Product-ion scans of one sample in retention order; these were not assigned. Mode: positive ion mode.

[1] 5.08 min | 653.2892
202.0841 (16), 217.1181 (29), 230.1090 (15), 250.8882 (14), 296.1004 (34), 298.1656 (29), 324.0956 (100), 326.0967 (17), 327.1241 (19), 386.1331 (14)

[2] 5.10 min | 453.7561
110.0709 (100), 122.0705 (34), 179.0911 (79), 207.0862 (66), 240.0948 (33), 257.1222 (34), 280.1432 (62), 280.2256 (62), 307.1512 (56), 335.1443 (47)

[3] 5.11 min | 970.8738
143.1193 (26), 169.1357 (38), 186.1085 (33), 214.1121 (48), 254.1476 (100), 313.1772 (62), 365.2667 (30), 384.2173 (40), 467.2500 (51), 550.2916 (26)

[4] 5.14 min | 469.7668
110.0709 (100), 144.0646 (35), 197.1030 (27), 225.0985 (40), 271.1410 (45), 272.1258 (29), 280.2260 (57), 325.1596 (38), 353.1558 (78), 370.1813 (30)

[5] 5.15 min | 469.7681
110.0715 (100), 144.0647 (28), 197.1030 (33), 225.0973 (38), 255.0964 (21), 266.1231 (23), 280.2255 (37), 325.1613 (21), 335.1455 (23), 353.1554 (33)

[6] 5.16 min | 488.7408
110.0720 (50), 224.0671 (35), 366.2072 (35), 443.2012 (35), 451.7194 (34), 457.7222 (54), 466.7292 (39), 467.2290 (54), 479.7310 (57), 488.7351 (100)

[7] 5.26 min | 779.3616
226.1161 (19), 230.1072 (8), 280.1419 (96), 281.1445 (14), 308.1384 (100), 309.1393 (35), 355.1617 (8), 455.2067 (8), 472.2363 (22), 656.2746 (8)

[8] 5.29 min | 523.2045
109.1008 (35), 110.0731 (26), 123.1179 (20), 140.0954 (19), 215.1984 (24), 216.9696 (23), 271.2262 (100), 272.2311 (52), 291.0017 (21), 314.1790 (18)

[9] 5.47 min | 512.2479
120.0779 (11), 185.0727 (11), 195.0586 (7), 212.0805 (25), 213.0677 (10), 280.1443 (100), 281.1437 (21), 308.1400 (28), 309.1419 (9), 435.2053 (9)

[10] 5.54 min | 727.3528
183.1508 (34), 211.1452 (48), 227.1009 (13), 307.0801 (18), 326.2011 (28), 374.1585 (100), 375.1608 (34), 402.1531 (39), 403.1588 (16), 622.0323 (12)

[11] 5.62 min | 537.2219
116.0692 (16), 153.8516 (16), 155.0032 (15), 191.1893 (14), 228.1517 (14), 249.1021 (17), 285.2401 (100), 286.2441 (48), 321.0765 (17), 458.2940 (15)

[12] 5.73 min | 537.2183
155.0078 (32), 173.0257 (19), 211.2160 (18), 229.2200 (24), 234.9759 (18), 246.1401 (16), 285.2419 (100), 286.2439 (32), 287.2521 (21), 291.0027 (18)

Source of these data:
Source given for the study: environmental samples
Instrument: maXis
Preparation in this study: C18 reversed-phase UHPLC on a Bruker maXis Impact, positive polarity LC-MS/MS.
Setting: cave
Material: bacterial isolate
Title: Cave Bacteria Metabolic Profiling
Repository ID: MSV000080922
